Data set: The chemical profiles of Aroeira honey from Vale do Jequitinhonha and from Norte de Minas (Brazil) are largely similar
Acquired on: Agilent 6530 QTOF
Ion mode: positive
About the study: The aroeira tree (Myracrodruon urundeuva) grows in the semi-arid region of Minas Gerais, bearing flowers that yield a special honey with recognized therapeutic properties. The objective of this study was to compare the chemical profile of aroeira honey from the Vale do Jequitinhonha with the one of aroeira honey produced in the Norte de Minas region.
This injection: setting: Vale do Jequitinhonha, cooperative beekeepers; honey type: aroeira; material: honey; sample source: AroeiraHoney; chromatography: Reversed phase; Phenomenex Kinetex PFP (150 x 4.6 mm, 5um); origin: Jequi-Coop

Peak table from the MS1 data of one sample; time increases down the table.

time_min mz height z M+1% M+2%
1.38 167.034 2.2e3 - - -
1.38 121.100 1.3e3 - - -
1.38 113.059 1.4e3 - - -
1.39 240.942 2.3e3 - - -
1.39 273.184 1.8e3 1 24 -
1.39 179.070 1.6e3 - - -
1.40 116.931 1.1e3 - - -
1.41 106.972 1.4e3 - - -
1.47 134.894 1.6e3 - - -
1.47 207.031 1.2e3 - - -
1.48 193.928 1.4e3 - - -
1.49 220.924 1.1e3 - - -
1.50 273.184 1.7e3 - - -
1.51 104.009 2.4e3 - - -
1.53 123.117 1.1e3 - - -
1.54 141.003 1.8e3 - - -
1.54 124.965 1.2e3 - - -
1.54 236.149 1.1e3 - - -
1.56 122.097 2.6e3 - - -
1.56 109.944 1.6e3 - - -
1.56 105.033 1.2e3 - - -
1.57 122.963 1.9e3 - - -
1.57 123.115 1.4e3 - - -
1.57 429.241 1.2e3 - - -
1.58 297.238 1.2e3 - - -
1.59 154.975 1.1e3 - - -
1.60 241.944 2.2e3 - - -
1.62 101.060 1.1e3 - - -
1.63 203.052 2.7e3 - - -
1.65 152.980 2.0e3 - - -
1.66 279.160 1.9e3 - - -
1.68 250.086 1.5e3 - - -
1.68 198.931 1.3e3 - - -
1.68 331.320 1.1e3 - - -
1.69 240.943 2.9e3 - - -
1.70 102.944 1.2e3 - - -
1.71 414.270 1.6e3 1 21 -
1.71 315.155 1.1e3 - - -
1.71 124.965 1.1e3 - - -
1.71 122.096 2.9e3 - - -
1.74 353.302 1.2e3 - - -
1.77 371.316 1.5e3 - - -
1.77 233.135 1.1e3 - - -
1.77 142.949 1.1e3 - - -
1.79 188.879 1.1e3 - - -
1.79 250.085 1.1e3 - - -
1.80 140.956 3.2e3 - - -
1.81 113.060 1.4e3 - - -
1.81 125.928 1.2e3 - - -
1.82 273.184 1.3e3 - - -
1.82 218.930 1.2e3 - - -
1.83 122.967 2.7e3 - - -
1.84 112.955 1.4e3 - - -
1.85 441.803 1.1e3 - - -
1.86 166.959 2.2e3 - - -
1.86 250.088 1.5e3 - - -
1.87 279.159 1.9e3 - - -
1.87 234.908 1.4e3 - - -
1.87 116.931 1.4e3 - - -
1.87 168.952 1.1e3 - - -
1.87 142.948 1.1e3 - - -
1.88 382.148 2.1e3 - - -
1.88 175.921 1.7e3 - - -
1.89 138.964 3.6e3 - - -
1.89 392.285 1.1e3 - - -
1.91 216.943 1.1e3 - - -
1.92 118.087 2.5e3 - - -
1.93 106.065 5.0e3 - - -
1.94 297.239 1.3e3 - - -
1.96 234.149 2.2e3 - - -
1.96 154.976 1.3e3 - - -
1.97 244.941 2.1e3 - - -
1.97 141.959 1.1e3 - - -
1.98 150.113 1.6e3 - - -
2.00 203.052 2.2e3 - - -
2.00 193.929 1.6e3 - - -
2.00 198.930 1.3e3 - - -
2.00 105.034 1.2e3 - - -
2.03 114.065 1.2e3 - - -
2.03 113.000 1.1e3 - - -
2.04 250.086 1.3e3 - - -
2.08 414.270 1.9e3 - - -
2.08 143.970 4.1e3 - - -
2.08 122.097 2.7e3 - - -
2.08 205.927 1.8e3 - - -
2.08 168.958 1.5e3 - - -
2.08 164.902 1.5e3 - - -
2.08 116.995 1.3e3 - - -
2.08 245.078 1.1e3 - - -
2.08 203.931 1.1e3 - - -
2.08 129.021 1.1e3 - - -
2.09 101.977 4.9e3 - - -
2.09 161.980 4.7e3 - - -
2.09 173.935 4.4e3 - - -
2.09 143.056 2.8e3 - - -
2.09 110.960 2.7e3 - - -
2.09 214.917 2.6e3 - - -
2.09 122.951 2.6e3 - - -
2.09 175.932 2.1e3 - - -
2.09 176.929 2.1e3 - - -
2.09 174.967 2.0e3 - - -
2.09 213.960 1.9e3 - - -
2.09 102.974 1.8e3 - - -
2.09 192.935 1.6e3 - - -
2.09 297.239 1.6e3 - - -
2.09 190.912 1.5e3 - - -
2.09 315.158 1.5e3 - - -
2.09 215.958 1.5e3 - - -
2.09 242.102 1.2e3 - - -
2.09 348.135 1.1e3 - - -
2.09 143.002 1.1e3 - - -
2.09 214.959 1.1e3 - - -
2.10 188.921 3.4e3 - - -
2.10 214.913 3.0e3 - - -
2.10 347.135 2.8e3 - - -
2.10 249.046 2.2e3 - - -
2.10 156.960 2.2e3 - - -
2.10 181.903 1.9e3 - - -
2.10 128.023 1.6e3 - - -
2.10 145.013 1.6e3 - - -
2.10 139.973 1.5e3 - - -
2.10 924.016 1.4e3 - - -
2.10 148.954 1.2e3 - - -
2.10 129.003 1.2e3 - - -
2.10 286.911 1.1e3 - - -
2.10 260.913 1.1e3 - - -
2.11 112.972 4.2e3 - - -
2.11 146.959 3.6e3 - - -
2.11 176.962 1.7e3 - - -
2.11 179.072 1.3e3 - - -
2.11 224.908 1.2e3 - - -
2.11 162.906 1.1e3 - - -
2.12 393.298 2.1e3 - - -
2.12 172.873 2.0e3 - - -
2.12 329.171 1.4e3 - - -
2.12 168.896 1.3e3 - - -
2.13 100.955 2.3e3 - - -
2.13 241.944 2.1e3 - - -
2.14 110.071 1.3e3 - - -
2.14 128.952 1.8e3 - - -
2.14 168.954 1.5e3 - - -
2.14 273.184 1.3e3 - - -
2.14 122.054 1.1e3 - - -
2.15 140.956 2.4e3 - - -
2.15 118.087 1.8e3 - - -
2.16 232.133 3.8e3 1 18 -
2.16 218.930 1.3e3 - - -
2.16 175.921 1.1e3 - - -
2.17 141.002 2.0e3 - - -
2.17 175.918 1.3e3 - - -
2.17 198.934 1.1e3 - - -
2.18 138.963 3.7e3 - - -
2.18 152.903 1.9e3 - - -
2.18 113.963 1.4e3 - - -
2.18 106.972 1.1e3 - - -
2.19 382.148 1.6e3 - - -
2.19 179.069 1.2e3 - - -
2.19 106.065 4.6e3 - - -
2.19 109.944 2.2e3 - - -
2.19 122.097 1.7e3 - - -
2.20 203.054 1.4e3 - - -
2.20 256.129 1.3e3 - - -
2.21 274.139 3.7e3 - - -
2.21 238.120 1.7e3 - - -
2.21 579.358 1.1e3 - - -
2.23 196.878 1.8e3 - - -
2.24 432.769 1.3e3 - - -
2.24 369.277 1.1e3 - - -
2.25 280.819 4.7e3 - - -
2.25 264.844 4.3e3 - - -
2.25 124.923 3.3e3 - - -
2.25 336.844 3.1e3 - - -
2.25 282.817 2.5e3 - - -
2.25 208.885 2.1e3 - - -
2.25 214.851 1.5e3 - - -
2.25 526.757 1.5e3 - - -
2.25 516.730 1.3e3 - - -
2.25 450.737 1.2e3 - - -
2.26 270.789 1.1e3 - - -
2.27 409.272 2.7e3 - - -
2.27 457.271 2.1e3 - - -
2.27 565.347 1.1e3 - - -
2.28 144.066 3.8e3 - - -
2.28 345.146 1.4e3 - - -
2.29 430.243 3.8e3 1 47 17
2.29 246.096 2.2e3 - - -
2.29 234.150 1.8e3 - - -
2.29 289.109 1.2e3 - - -
2.30 288.110 3.6e3 - - -
2.30 175.118 1.6e3 - - -
2.30 327.060 1.6e3 - - -
2.30 158.081 1.2e3 - - -
2.30 122.968 1.2e3 - - -
2.30 100.932 1.2e3 - - -
2.30 542.148 1.1e3 - - -
2.30 270.099 1.1e3 - - -
2.30 156.076 3.5e3 - - -
2.30 349.162 1.3e3 - - -
2.30 445.797 1.2e3 - - -
2.30 168.077 1.1e3 - - -
2.31 224.113 4.0e3 - - -
2.31 118.920 4.0e3 - - -
2.31 256.130 2.8e3 - - -
2.31 220.109 1.7e3 - - -
2.31 229.083 1.6e3 - - -
2.31 236.114 1.4e3 - - -
2.31 200.091 1.4e3 - - -
2.31 277.105 1.4e3 - - -
2.31 127.041 1.3e3 - - -
2.31 340.113 1.3e3 - - -
2.32 319.142 4.5e3 - - -
2.32 312.130 2.9e3 - - -
2.32 120.953 2.4e3 - - -
2.32 404.096 2.2e3 - - -
2.32 134.893 2.2e3 - - -
2.32 294.118 1.9e3 - - -
2.32 152.903 1.6e3 - - -
2.32 223.069 1.1e3 - - -
2.32 128.071 1.1e3 - - -
2.33 190.098 2.7e3 - - -
2.33 170.081 1.8e3 - - -
2.33 148.097 1.8e3 - - -
2.33 276.110 1.2e3 - - -
2.34 113.964 3.4e3 - - -
2.34 158.003 2.8e3 - - -
2.34 128.951 2.5e3 - - -
2.34 140.957 2.2e3 - - -
2.34 146.081 2.1e3 - - -
2.34 391.284 1.5e3 - - -
2.34 130.008 1.5e3 - - -
2.34 116.071 1.4e3 - - -
2.34 181.983 1.4e3 - - -
2.34 193.930 1.4e3 - - -
2.35 131.930 3.8e3 - - -
2.35 104.009 2.1e3 - - -
2.35 122.965 1.6e3 - - -
2.35 133.926 1.3e3 - - -
2.35 141.957 1.3e3 - - -
2.35 122.096 1.3e3 - - -
2.35 116.977 4.9e3 - - -
2.35 138.964 2.3e3 - - -
2.35 121.029 1.9e3 - - -
2.35 166.959 1.3e3 - - -
2.35 161.061 1.1e3 - - -
2.35 334.091 1.1e3 - - -
2.36 118.086 3.5e3 - - -
2.36 251.035 1.5e3 - - -
2.37 265.024 3.5e3 - - -
2.37 229.119 2.8e3 - - -
2.37 144.980 1.8e3 - - -
2.37 150.112 1.6e3 - - -
2.37 231.097 1.5e3 - - -
2.37 170.084 1.3e3 - - -
2.37 249.044 1.3e3 - - -
2.37 382.152 1.2e3 - - -
2.37 280.995 1.2e3 - - -
2.37 112.956 1.1e3 - - -
2.38 316.994 4.3e3 - - -
2.38 497.057 3.6e3 - - -
2.38 413.267 3.0e3 - - -
2.38 130.992 2.6e3 - - -
2.38 348.128 2.3e3 1 33 -
2.38 254.996 1.9e3 - - -
2.38 236.110 1.8e3 - - -
2.38 139.050 1.7e3 - - -
2.38 180.973 1.5e3 - - -
2.38 368.156 1.4e3 - - -
2.38 339.061 1.1e3 - - -
2.39 278.123 4.8e3 - - -
2.39 252.107 4.5e3 - - -
2.39 187.018 4.5e3 - - -
2.39 272.964 4.5e3 - - -
2.39 451.031 4.3e3 - - -
2.39 508.164 3.9e3 - - -
2.39 319.134 3.5e3 - - -
2.39 290.124 2.9e3 - - -
2.39 437.056 2.7e3 - - -
2.39 126.948 2.7e3 - - -
2.39 388.122 2.6e3 - - -
2.39 252.142 2.6e3 - - -
2.39 126.969 2.3e3 - - -
2.39 218.102 2.2e3 - - -
2.39 301.018 2.2e3 - - -
2.39 190.103 2.1e3 - - -
2.39 338.145 2.0e3 - - -
2.39 124.086 1.8e3 - - -
2.39 333.155 1.7e3 - - -
2.39 207.031 1.6e3 - - -
2.39 481.080 1.5e3 - - -
2.39 453.030 1.5e3 - - -
2.39 458.186 1.5e3 - - -
2.39 140.962 1.2e3 - - -
2.39 272.119 1.2e3 - - -
2.39 386.163 1.2e3 - - -
2.39 418.130 1.1e3 - - -
2.39 440.175 1.1e3 - - -
2.40 307.060 5.0e3 - - -
2.40 405.052 4.5e3 - - -
2.40 186.969 4.5e3 - - -
2.40 220.116 4.4e3 - - -
2.40 234.991 4.2e3 - - -
2.40 250.129 4.1e3 - - -
2.40 295.012 4.1e3 - - -
2.40 201.046 3.9e3 - - -
2.40 216.980 3.8e3 - - -
2.40 337.173 3.4e3 - - -
2.40 102.056 3.4e3 - - -
2.40 229.029 3.4e3 - - -
2.40 124.991 3.1e3 - - -
2.40 220.081 3.1e3 - - -
2.40 205.030 2.7e3 - - -
2.40 202.107 2.6e3 - - -
2.40 114.055 2.5e3 - - -
2.40 259.040 2.4e3 - - -
2.40 174.076 2.2e3 - - -
2.40 426.161 2.2e3 - - -
2.40 140.023 2.2e3 - - -
2.40 396.149 1.9e3 - - -
2.40 198.969 1.9e3 - - -
2.40 513.028 1.9e3 - - -
2.40 277.049 1.8e3 - - -
2.40 171.024 1.8e3 - - -
2.40 263.130 1.7e3 - - -
2.40 428.177 1.7e3 - - -
2.40 387.041 1.6e3 - - -
2.40 266.995 1.5e3 - - -
2.40 245.056 1.5e3 - - -
2.40 186.990 1.5e3 - - -
2.40 399.082 1.4e3 - - -
2.40 320.137 1.4e3 - - -
2.40 211.018 1.2e3 - - -
2.40 488.197 1.2e3 - - -
2.40 112.041 1.2e3 - - -
2.40 126.060 1.1e3 - - -
2.41 260.111 4.5e3 - - -
2.41 263.072 3.8e3 - - -
2.41 289.056 3.8e3 - - -
2.41 480.182 3.4e3 1 37 -
2.41 245.052 2.4e3 - - -
2.41 235.100 2.3e3 - - -
2.41 183.050 2.2e3 - - -
2.41 202.072 2.0e3 - - -
2.41 414.161 2.0e3 - - -
2.41 449.003 1.9e3 - - -
2.41 349.069 1.9e3 - - -
2.41 495.021 1.8e3 - - -
2.41 433.022 1.4e3 - - -
2.41 277.104 5.0e3 - - -
2.41 277.001 4.7e3 - - -
2.41 541.145 4.6e3 - - -
2.41 547.144 4.2e3 - - -
2.41 261.028 3.7e3 - - -
2.41 381.144 3.6e3 - - -
2.41 337.022 3.6e3 - - -
2.41 525.666 3.0e3 2 75 -
2.41 622.168 2.7e3 - - -
2.41 308.169 2.1e3 - - -
2.41 567.103 2.0e3 - - -
2.41 549.092 1.7e3 - - -
2.41 172.061 1.7e3 - - -
2.41 268.103 1.6e3 - - -
2.41 295.114 1.6e3 - - -
2.41 126.023 1.2e3 - - -
2.41 444.635 1.2e3 - - -
2.41 288.999 1.2e3 - - -
2.42 729.157 4.6e3 - - -
2.42 704.211 4.2e3 - - -
2.42 776.234 2.9e3 1 48 -
2.42 270.066 2.7e3 - - -
2.42 361.080 2.6e3 - - -
2.42 938.285 1.6e3 2 70 -
2.42 1028.314 1.3e3 - - -
2.42 369.088 1.3e3 - - -
2.42 112.997 1.2e3 - - -
2.42 738.151 1.1e3 - - -
2.43 140.986 2.1e3 - - -
2.44 161.028 4.2e3 - - -
2.44 182.997 3.5e3 - - -
2.44 221.033 2.9e3 - - -
2.44 649.220 2.4e3 - - -
2.44 152.024 2.2e3 - - -
2.44 857.258 2.1e3 - - -
2.44 110.013 2.0e3 - - -
2.44 865.251 1.3e3 - - -
2.45 216.087 4.3e3 - - -
2.45 282.075 4.2e3 - - -
2.45 201.051 4.1e3 - - -
2.45 129.054 3.7e3 - - -
2.45 192.046 3.4e3 - - -
2.45 266.123 2.8e3 - - -
2.45 186.077 2.5e3 - - -
2.45 487.174 2.1e3 - - -
2.45 173.029 2.0e3 - - -
2.45 112.049 1.1e3 - - -
2.46 204.087 4.9e3 - - -
2.46 102.092 3.4e3 - - -
2.46 132.065 2.0e3 - - -
2.46 345.059 1.7e3 - - -
2.46 283.069 1.6e3 - - -
2.46 605.177 4.3e3 1 44 -
